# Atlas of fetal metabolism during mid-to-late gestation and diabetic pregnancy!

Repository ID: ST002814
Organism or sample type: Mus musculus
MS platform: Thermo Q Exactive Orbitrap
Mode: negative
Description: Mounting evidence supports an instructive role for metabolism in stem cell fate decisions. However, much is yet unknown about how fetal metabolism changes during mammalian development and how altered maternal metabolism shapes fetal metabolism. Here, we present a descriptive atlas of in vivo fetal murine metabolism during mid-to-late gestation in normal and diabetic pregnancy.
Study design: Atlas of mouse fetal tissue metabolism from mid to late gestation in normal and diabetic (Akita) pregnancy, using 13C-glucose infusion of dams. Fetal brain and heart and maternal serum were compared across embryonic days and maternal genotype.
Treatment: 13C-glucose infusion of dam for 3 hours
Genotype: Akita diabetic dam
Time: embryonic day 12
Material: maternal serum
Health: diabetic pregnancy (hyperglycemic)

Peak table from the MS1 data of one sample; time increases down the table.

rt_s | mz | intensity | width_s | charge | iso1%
422 | 91.0294 | 4.0e5 | 12 | - | -
422 | 382.1021 | 3.8e5 | 18 | - | -
422 | 403.0524 | 2.1e5 | 12 | - | -
422 | 223.0373 | 1.8e5 | 27 | - | -
422 | 275.0528 | 1.8e5 | 27 | - | -
422 | 115.0020 | 1.7e5 | 64 | - | -
422 | 108.9003 | 1.3e5 | 28 | - | -
422 | 72.0075 | 1.2e5 | 15 | - | -
422 | 312.1048 | 1.1e5 | 12 | - | -
422 | 176.0550 | 8.3e4 | 18 | - | -
422 | 159.0647 | 7.3e4 | 33 | - | -
422 | 118.0152 | 7.1e4 | 19 | - | -
422 | 220.0132 | 6.8e4 | 18 | - | -
422 | 197.9856 | 6.1e4 | 12 | - | -
425 | 221.0165 | 5.7e5 | 27 | - | -
425 | 375.1129 | 4.8e5 | 18 | - | -
425 | 221.0841 | 4.6e5 | 12 | - | -
425 | 216.9948 | 4.6e5 | 27 | - | -
425 | 195.0186 | 4.4e5 | 15 | - | -
425 | 220.9660 | 4.1e5 | 36 | - | -
425 | 387.1110 | 3.6e5 | 15 | - | -
425 | 195.0767 | 3.5e5 | 12 | - | -
425 | 217.0701 | 3.3e5 | 18 | - | -
425 | 215.0739 | 3.3e5 | 24 | - | -
425 | 215.0518 | 3.1e5 | 24 | - | -
425 | 381.1327 | 3.0e5 | 18 | - | -
425 | 214.9893 | 3.0e5 | 36 | 1 | 24
425 | 215.0092 | 2.8e5 | 24 | - | -
425 | 225.0528 | 2.7e5 | 33 | - | -
425 | 217.0037 | 2.6e5 | 36 | - | -
425 | 195.0423 | 2.6e5 | 18 | - | -
425 | 121.0395 | 2.6e5 | 18 | - | -
425 | 376.1157 | 2.6e5 | 18 | - | -
425 | 212.0192 | 2.5e5 | 15 | - | -
425 | 377.1193 | 2.4e5 | 18 | - | -
425 | 399.0929 | 2.1e5 | 15 | - | -
425 | 388.1231 | 2.0e5 | 15 | - | -
425 | 378.1227 | 2.0e5 | 18 | - | -
425 | 218.0068 | 2.0e5 | 33 | - | -
425 | 223.0129 | 2.0e5 | 36 | - | -
425 | 292.0709 | 2.0e5 | 15 | - | -
425 | 218.0737 | 1.9e5 | 18 | - | -
425 | 388.1141 | 1.8e5 | 15 | - | -
425 | 190.0375 | 1.7e5 | 18 | - | -
425 | 392.1282 | 1.6e5 | 18 | - | -
425 | 217.9977 | 1.5e5 | 33 | - | -
425 | 221.0726 | 1.4e5 | 24 | - | -
425 | 223.0821 | 1.4e5 | 22 | - | -
425 | 96.9205 | 1.3e5 | 31 | - | -
425 | 217.1250 | 1.3e5 | 24 | - | -
425 | 195.0863 | 1.3e5 | 12 | - | -
425 | 203.0737 | 1.2e5 | 21 | - | -
425 | 280.0627 | 1.2e5 | 12 | - | -
425 | 201.0381 | 1.2e5 | 30 | - | -
425 | 196.0224 | 1.2e5 | 18 | - | -
425 | 221.0277 | 1.1e5 | 15 | - | -
425 | 155.0576 | 1.1e5 | 21 | - | -
425 | 216.0781 | 1.0e5 | 12 | - | -
425 | 403.0800 | 1.0e5 | 18 | - | -
425 | 219.0005 | 1.0e5 | 27 | - | -
425 | 409.1001 | 1.0e5 | 18 | - | -
425 | 195.0674 | 9.7e4 | 12 | - | -
425 | 242.0789 | 9.5e4 | 15 | - | -
425 | 154.0814 | 9.5e4 | 15 | - | -
425 | 379.1256 | 9.1e4 | 15 | - | -
425 | 195.9801 | 8.9e4 | 12 | - | -
428 | 103.0293 | 4.8e5 | 9 | - | -
428 | 221.0628 | 4.7e5 | 30 | - | -
428 | 215.1118 | 3.6e5 | 24 | - | -
428 | 216.0008 | 3.4e5 | 36 | - | -
428 | 216.9445 | 3.4e5 | 30 | 1 | 27
428 | 216.0714 | 2.6e5 | 36 | - | -
428 | 170.0556 | 1.9e5 | 24 | - | -
428 | 216.9523 | 1.9e5 | 30 | - | -
428 | 222.9593 | 1.6e5 | 30 | - | -
428 | 217.9554 | 1.6e5 | 27 | - | -
428 | 395.1381 | 1.5e5 | 18 | - | -
428 | 171.0048 | 1.0e5 | 15 | - | -
428 | 316.1136 | 9.9e4 | 21 | - | -
428 | 299.0292 | 9.4e4 | 15 | - | -
428 | 295.0055 | 9.2e4 | 15 | - | -
428 | 216.0553 | 8.8e4 | 22 | - | -
428 | 233.0291 | 8.5e4 | 15 | - | -
428 | 197.0266 | 7.8e4 | 15 | - | -
428 | 324.0605 | 7.3e4 | 12 | - | -
428 | 244.9633 | 7.2e4 | 323 | - | -
431 | 282.0505 | 3.3e5 | 15 | - | -
431 | 183.9615 | 2.5e5 | 12 | - | -
431 | 318.0402 | 2.4e5 | 18 | - | -
431 | 293.0090 | 2.0e5 | 27 | - | -
431 | 318.0944 | 1.8e5 | 18 | - | -
431 | 166.0371 | 1.7e5 | 12 | - | -
431 | 304.1329 | 1.6e5 | 45 | - | -
431 | 221.0974 | 1.5e5 | 24 | - | -
431 | 179.0455 | 1.4e5 | 21 | - | -
431 | 281.0257 | 1.2e5 | 18 | - | -
431 | 215.0799 | 9.7e4 | 15 | - | -
431 | 218.0685 | 8.6e4 | 27 | - | -
431 | 281.2668 | 8.2e4 | 27 | - | -
431 | 401.1146 | 7.3e4 | 18 | - | -
431 | 320.0377 | 7.1e4 | 15 | - | -
431 | 220.0036 | 6.6e4 | 18 | - | -
431 | 395.0940 | 6.3e4 | 18 | - | -
434 | 334.1242 | 5.3e5 | 21 | - | -
434 | 288.0841 | 4.2e5 | 21 | - | -
434 | 279.0755 | 2.6e5 | 18 | - | -
434 | 340.1439 | 2.5e5 | 21 | - | -
434 | 217.0740 | 2.4e5 | 30 | - | -
434 | 335.1276 | 2.2e5 | 24 | - | -
434 | 336.1308 | 1.4e5 | 18 | - | -
434 | 131.0428 | 1.3e5 | 15 | - | -
434 | 153.0573 | 9.7e4 | 23 | - | -
434 | 462.1267 | 8.7e4 | 21 | - | -
437 | 79.9553 | 5.4e5 | 18 | - | -
437 | 221.0889 | 5.1e5 | 30 | - | -
437 | 298.1129 | 4.3e5 | 45 | 1 | 31
437 | 407.0779 | 2.9e5 | 18 | - | -
437 | 179.0798 | 2.2e5 | 29 | - | -
437 | 310.1137 | 2.1e5 | 15 | - | -
437 | 218.0777 | 1.7e5 | 33 | - | -
437 | 223.0864 | 1.7e5 | 27 | - | -
437 | 141.0152 | 1.3e5 | 32 | - | -
437 | 413.0982 | 1.3e5 | 15 | - | -
437 | 185.1022 | 1.3e5 | 18 | - | -
437 | 285.0741 | 1.3e5 | 27 | - | -
437 | 92.0422 | 1.2e5 | 29 | - | -
437 | 179.0617 | 1.2e5 | 23 | - | -
437 | 468.1464 | 1.2e5 | 30 | - | -
437 | 337.1343 | 1.1e5 | 24 | - | -
437 | 206.0088 | 1.1e5 | 18 | - | -
437 | 101.0339 | 9.8e4 | 23 | - | -
437 | 185.0079 | 9.8e4 | 18 | - | -
437 | 92.0094 | 9.5e4 | 24 | - | -
437 | 119.0476 | 9.1e4 | 21 | - | -
437 | 100.9958 | 8.0e4 | 21 | - | -
437 | 112.9910 | 7.3e4 | 29 | - | -
440 | 91.0488 | 5.5e5 | 21 | - | -
440 | 90.0172 | 5.3e5 | 35 | - | -
440 | 100.0290 | 4.3e5 | 35 | - | -
440 | 277.0575 | 3.4e5 | 15 | - | -
440 | 89.0137 | 3.2e5 | 21 | - | -
440 | 511.1581 | 2.9e5 | 18 | - | -
440 | 89.0321 | 2.4e5 | 18 | - | -
440 | 165.0572 | 2.3e5 | 29 | - | -
440 | 221.1415 | 2.3e5 | 27 | - | -
440 | 72.9915 | 2.0e5 | 29 | - | -
440 | 386.1446 | 1.9e5 | 18 | - | -
440 | 178.9911 | 1.7e5 | 29 | - | -
440 | 152.0539 | 1.6e5 | 29 | - | -
440 | 268.1026 | 1.5e5 | 18 | - | -
440 | 255.0754 | 1.5e5 | 18 | - | -
440 | 89.0454 | 1.4e5 | 24 | - | -
440 | 286.9767 | 1.3e5 | 26 | - | -
440 | 126.0262 | 1.3e5 | 26 | - | -
440 | 390.1420 | 1.2e5 | 29 | - | -
440 | 99.0435 | 1.1e5 | 26 | - | -
440 | 225.0705 | 1.0e5 | 21 | - | -
440 | 180.0319 | 7.2e4 | 21 | - | -
443 | 124.0095 | 5.2e5 | 27 | - | -
443 | 228.0801 | 4.9e5 | 29 | - | -
443 | 132.0366 | 4.8e5 | 32 | - | -
443 | 125.0228 | 3.9e5 | 32 | - | -
443 | 222.0608 | 3.6e5 | 32 | - | -
443 | 166.0607 | 3.6e5 | 29 | - | -
443 | 150.0471 | 3.4e5 | 35 | - | -
443 | 83.0122 | 3.3e5 | 32 | - | -
443 | 432.1272 | 3.0e5 | 21 | - | -
443 | 151.0505 | 3.0e5 | 32 | - | -
443 | 309.1200 | 2.9e5 | 24 | - | -
443 | 125.0163 | 2.6e5 | 21 | - | -
443 | 123.9943 | 2.6e5 | 24 | - | -
443 | 96.0156 | 2.2e5 | 32 | - | -
443 | 87.0346 | 2.1e5 | 29 | - | -
443 | 134.0434 | 2.1e5 | 32 | - | -
443 | 97.0189 | 2.0e5 | 32 | - | -
443 | 294.0275 | 1.8e5 | 24 | - | -
443 | 438.1474 | 1.8e5 | 18 | - | -
443 | 147.0468 | 1.8e5 | 32 | - | -
443 | 630.1173 | 1.6e5 | 18 | - | -
443 | 87.0257 | 1.4e5 | 29 | - | -
443 | 433.1301 | 1.4e5 | 21 | - | -
443 | 305.1171 | 1.4e5 | 26 | - | -
443 | 97.0279 | 1.2e5 | 29 | - | -
443 | 636.1727 | 1.1e5 | 15 | - | -
443 | 84.0156 | 1.1e5 | 18 | - | -
443 | 127.0294 | 1.0e5 | 32 | - | -
443 | 107.0333 | 1.0e5 | 21 | - | -
443 | 70.9964 | 6.2e4 | 15 | - | -
445 | 505.1039 | 3.2e5 | 21 | - | -
445 | 86.0312 | 3.1e5 | 32 | - | -
445 | 89.0137 | 3.0e5 | 27 | - | -
445 | 308.1169 | 3.0e5 | 23 | - | -
445 | 499.0489 | 2.7e5 | 21 | - | -
445 | 179.0280 | 2.5e5 | 27 | - | -
445 | 148.0501 | 2.2e5 | 32 | - | -
445 | 73.0279 | 2.1e5 | 35 | - | -
445 | 187.0789 | 2.0e5 | 26 | - | -
445 | 179.0627 | 1.9e5 | 21 | - | -
445 | 304.0109 | 1.7e5 | 24 | - | -
445 | 112.0500 | 1.6e5 | 41 | - | -
445 | 89.0265 | 1.5e5 | 18 | - | -
445 | 115.0384 | 1.5e5 | 44 | - | -
445 | 135.0468 | 1.4e5 | 26 | - | -
445 | 225.0602 | 1.4e5 | 26 | - | -
445 | 223.0635 | 1.3e5 | 32 | - | -
445 | 92.0231 | 1.3e5 | 29 | - | -
445 | 98.0223 | 1.1e5 | 23 | - | -
445 | 74.9982 | 1.1e5 | 23 | - | -
445 | 76.0380 | 1.1e5 | 21 | - | -
445 | 303.1105 | 1.0e5 | 26 | - | -
445 | 112.0149 | 1.0e5 | 15 | - | -
445 | 269.0864 | 9.8e4 | 24 | - | -
445 | 527.0851 | 9.0e4 | 15 | - | -
445 | 119.0193 | 8.7e4 | 26 | - | -
445 | 118.0256 | 8.0e4 | 21 | - | -
445 | 303.9288 | 7.5e4 | 15 | - | -
445 | 103.0206 | 7.2e4 | 15 | - | -
449 | 133.0399 | 3.9e5 | 32 | - | -
449 | 335.0938 | 3.3e5 | 32 | - | -
449 | 242.0505 | 3.1e5 | 21 | - | -
449 | 179.0297 | 2.4e5 | 18 | - | -
449 | 179.0822 | 2.3e5 | 26 | - | -
449 | 89.0325 | 2.0e5 | 26 | - | -
449 | 353.0942 | 2.0e5 | 24 | - | -
449 | 179.0464 | 1.8e5 | 29 | - | -
449 | 99.0071 | 1.6e5 | 35 | - | -
449 | 308.0719 | 1.5e5 | 21 | - | -
449 | 378.1484 | 1.3e5 | 38 | - | -
449 | 92.0430 | 1.0e5 | 26 | - | -
449 | 232.0812 | 8.9e4 | 15 | - | -
449 | 94.0371 | 8.5e4 | 15 | - | -
451 | 124.0118 | 5.5e5 | 24 | - | -
451 | 145.0804 | 5.2e5 | 15 | - | -
451 | 124.0147 | 5.0e5 | 15 | - | -
451 | 123.9988 | 4.4e5 | 26 | - | -
451 | 270.0755 | 4.3e5 | 21 | - | -
451 | 202.0707 | 4.2e5 | 21 | - | -
451 | 372.1191 | 4.0e5 | 41 | - | -
451 | 89.0412 | 3.3e5 | 35 | - | -
451 | 124.0258 | 3.1e5 | 21 | - | -
451 | 145.0145 | 3.0e5 | 21 | - | -
451 | 346.0541 | 1.7e5 | 24 | - | -
451 | 145.0760 | 1.6e5 | 15 | - | -
451 | 253.0553 | 9.4e4 | 15 | - | -
451 | 224.0676 | 8.8e4 | 26 | - | -
451 | 288.0747 | 8.7e4 | 15 | - | -
451 | 111.0072 | 7.3e4 | 32 | - | -
451 | 101.0499 | 7.2e4 | 23 | - | -
451 | 95.0234 | 6.8e4 | 12 | - | -
454 | 376.1334 | 5.4e5 | 32 | 1 | 23
454 | 146.0575 | 5.1e5 | 21 | - | -
454 | 123.9962 | 4.4e5 | 21 | - | -
454 | 128.0529 | 3.4e5 | 15 | - | -
454 | 550.1760 | 3.0e5 | 21 | - | -
454 | 556.1956 | 2.6e5 | 15 | 1 | 48
454 | 124.0170 | 2.6e5 | 21 | - | -
454 | 559.2059 | 2.5e5 | 24 | 1 | 30
454 | 551.1797 | 2.5e5 | 21 | - | -
454 | 299.0968 | 2.4e5 | 27 | - | -
454 | 191.0547 | 2.3e5 | 24 | - | -
454 | 356.1481 | 2.3e5 | 15 | - | -
454 | 167.0421 | 2.1e5 | 21 | - | -
454 | 125.0338 | 1.9e5 | 15 | - | -
454 | 173.0439 | 1.8e5 | 21 | - | -
454 | 492.1179 | 1.8e5 | 29 | - | -
454 | 315.1197 | 1.6e5 | 15 | - | -
454 | 129.0564 | 1.5e5 | 18 | - | -
454 | 498.1381 | 1.5e5 | 29 | - | -
454 | 96.9760 | 1.4e5 | 139 | - | -
454 | 278.0416 | 1.2e5 | 12 | - | -
454 | 493.1209 | 9.9e4 | 27 | - | -
454 | 417.1862 | 9.7e4 | 27 | - | -
454 | 388.0664 | 9.6e4 | 15 | - | -
454 | 546.1694 | 8.2e4 | 18 | - | -
457 | 145.0542 | 5.0e5 | 24 | - | -
457 | 314.1182 | 4.4e5 | 12 | - | -
457 | 193.0339 | 4.4e5 | 23 | - | -
457 | 175.0709 | 4.0e5 | 12 | - | -
457 | 272.1073 | 3.9e5 | 17 | - | -
457 | 365.1192 | 3.7e5 | 15 | - | -
457 | 547.1659 | 3.6e5 | 21 | - | -
457 | 549.1729 | 3.3e5 | 18 | - | -
457 | 548.1697 | 3.1e5 | 18 | - | -
457 | 267.0903 | 3.1e5 | 15 | - | -
457 | 555.1927 | 3.0e5 | 24 | - | -
457 | 188.1024 | 2.9e5 | 21 | - | -
457 | 114.0181 | 2.4e5 | 17 | - | -
457 | 552.1849 | 2.3e5 | 21 | - | -
457 | 145.0490 | 2.0e5 | 21 | - | -
457 | 268.0938 | 2.0e5 | 12 | - | -
457 | 171.0178 | 1.6e5 | 15 | - | -
457 | 382.0466 | 1.4e5 | 29 | - | -
457 | 161.0551 | 1.3e5 | 12 | - | -
457 | 558.2046 | 1.2e5 | 32 | - | -
457 | 195.1225 | 1.1e5 | 20 | - | -
457 | 187.0597 | 1.1e5 | 17 | - | -
457 | 388.1225 | 1.1e5 | 15 | - | -
457 | 325.1834 | 8.4e4 | 21 | - | -
460 | 389.1185 | 5.3e5 | 12 | - | -
460 | 168.0230 | 4.6e5 | 15 | - | -
460 | 147.0281 | 3.7e5 | 41 | - | -
460 | 294.0747 | 2.9e5 | 15 | - | -
460 | 386.1080 | 2.7e5 | 14 | - | -
460 | 312.0932 | 2.5e5 | 24 | - | -
460 | 217.0815 | 2.4e5 | 12 | - | -
460 | 269.0972 | 2.1e5 | 15 | - | -
460 | 343.0442 | 1.8e5 | 15 | - | -
460 | 249.0537 | 1.7e5 | 12 | - | -
460 | 371.0814 | 1.5e5 | 17 | - | -
460 | 275.0454 | 1.5e5 | 63 | - | -
460 | 267.0709 | 1.5e5 | 14 | - | -
460 | 225.0980 | 1.4e5 | 12 | - | -
460 | 264.1079 | 1.1e5 | 18 | - | -
460 | 283.0519 | 1.1e5 | 38 | - | -
460 | 191.0651 | 1.0e5 | 12 | - | -
460 | 137.0063 | 8.9e4 | 12 | - | -
460 | 184.0598 | 7.2e4 | 26 | - | -
463 | 419.0603 | 5.6e5 | 9 | - | -
463 | 290.0983 | 4.1e5 | 9 | - | -
463 | 103.9973 | 2.1e5 | 69 | - | -
463 | 273.0064 | 1.6e5 | 27 | - | -
463 | 144.0047 | 1.3e5 | 29 | - | -
463 | 341.1072 | 1.1e5 | 15 | - | -
463 | 290.0619 | 1.1e5 | 12 | - | -
466 | 291.1142 | 3.3e5 | 18 | - | -
466 | 454.0428 | 3.2e5 | 21 | - | -
466 | 291.0455 | 2.3e5 | 24 | - | -
466 | 461.0819 | 1.8e5 | 12 | - | -
466 | 155.0445 | 1.1e5 | 12 | - | -
466 | 244.9634 | 6.6e4 | 12 | - | -
469 | 824.0834 | 5.5e5 | 18 | 2 | 61
469 | 584.0781 | 5.1e5 | 12 | - | -
469 | 545.1021 | 3.8e5 | 12 | - | -
469 | 130.9992 | 2.3e5 | 18 | - | -
469 | 540.1152 | 1.1e5 | 21 | - | -
469 | 183.0282 | 9.8e4 | 180 | - | -
472 | 164.0156 | 5.7e5 | 24 | - | -
472 | 462.0657 | 4.7e5 | 15 | - | -
472 | 328.9907 | 4.4e5 | 15 | - | -
472 | 329.0727 | 4.0e5 | 12 | - | -
472 | 163.9965 | 3.5e5 | 18 | - | -
472 | 291.0169 | 3.2e5 | 24 | - | -
472 | 164.0290 | 2.0e5 | 15 | - | -
472 | 344.0037 | 1.2e5 | 21 | - | -
472 | 159.1121 | 7.6e4 | 15 | - | -
472 | 114.0542 | 7.3e4 | 28 | - | -
472 | 99.0434 | 5.6e4 | 31 | - | -
475 | 73.2306 | 5.6e5 | 18 | - | -
475 | 329.5308 | 5.5e5 | 15 | - | -
475 | 337.0183 | 5.5e5 | 18 | - | -
475 | 80.1197 | 5.1e5 | 15 | - | -
475 | 663.0580 | 5.0e5 | 18 | 1 | 21
475 | 725.0581 | 4.5e5 | 15 | - | -
475 | 163.9815 | 4.5e5 | 18 | - | -
475 | 169.9749 | 4.3e5 | 21 | - | -
475 | 164.0371 | 4.3e5 | 18 | - | -
475 | 166.5080 | 3.9e5 | 21 | - | -
475 | 616.0944 | 3.6e5 | 18 | 1 | 38
475 | 164.0220 | 3.4e5 | 18 | - | -
475 | 583.1715 | 3.1e5 | 27 | - | -
475 | 123.0415 | 3.0e5 | 24 | - | -
475 | 311.0179 | 2.4e5 | 24 | - | -
475 | 284.0312 | 2.4e5 | 18 | - | -
475 | 90.9697 | 1.9e5 | 18 | - | -
475 | 183.9905 | 1.7e5 | 21 | - | -
475 | 73.2294 | 1.6e5 | 18 | - | -
475 | 272.0317 | 1.3e5 | 21 | - | -
475 | 182.9906 | 1.2e5 | 174 | - | -
475 | 164.5669 | 9.2e4 | 15 | - | -
475 | 140.0005 | 9.1e4 | 15 | - | -
475 | 77.2961 | 7.0e4 | 18 | - | -
475 | 143.0808 | 7.0e4 | 24 | - | -
478 | 72.7706 | 4.1e5 | 30 | - | -
478 | 168.0048 | 3.6e5 | 18 | - | -
478 | 328.9966 | 3.3e5 | 15 | - | -
478 | 328.9784 | 2.7e5 | 18 | - | -
478 | 273.0720 | 2.4e5 | 21 | - | -
478 | 244.0001 | 2.1e5 | 25 | - | -
478 | 488.0561 | 1.9e5 | 12 | - | -
478 | 981.1130 | 1.8e5 | 12 | - | -
478 | 896.8996 | 1.8e5 | 21 | 2 | 84
478 | 125.9848 | 1.5e5 | 18 | - | -
478 | 71.4544 | 1.4e5 | 18 | - | -
478 | 182.9356 | 1.3e5 | 120 | - | -
478 | 91.0205 | 9.8e4 | 105 | - | -
478 | 369.0593 | 7.3e4 | 31 | - | -
478 | 112.9839 | 5.5e4 | 53 | - | -
481 | 71.4553 | 5.7e5 | 12 | - | -
481 | 155.9999 | 5.4e5 | 22 | - | -
481 | 291.1041 | 4.0e5 | 27 | - | -
481 | 329.0855 | 4.0e5 | 36 | - | -
481 | 647.0808 | 3.2e5 | 18 | 1 | 30
481 | 291.1294 | 2.9e5 | 28 | - | -
481 | 808.1059 | 2.7e5 | 15 | 2 | 106
481 | 321.0404 | 2.6e5 | 18 | - | -
481 | 312.9781 | 2.1e5 | 22 | - | -
481 | 71.5666 | 1.6e5 | 9 | - | -
481 | 145.5381 | 1.6e5 | 28 | - | -
481 | 91.2431 | 1.4e5 | 21 | - | -
481 | 91.2419 | 1.4e5 | 21 | - | -
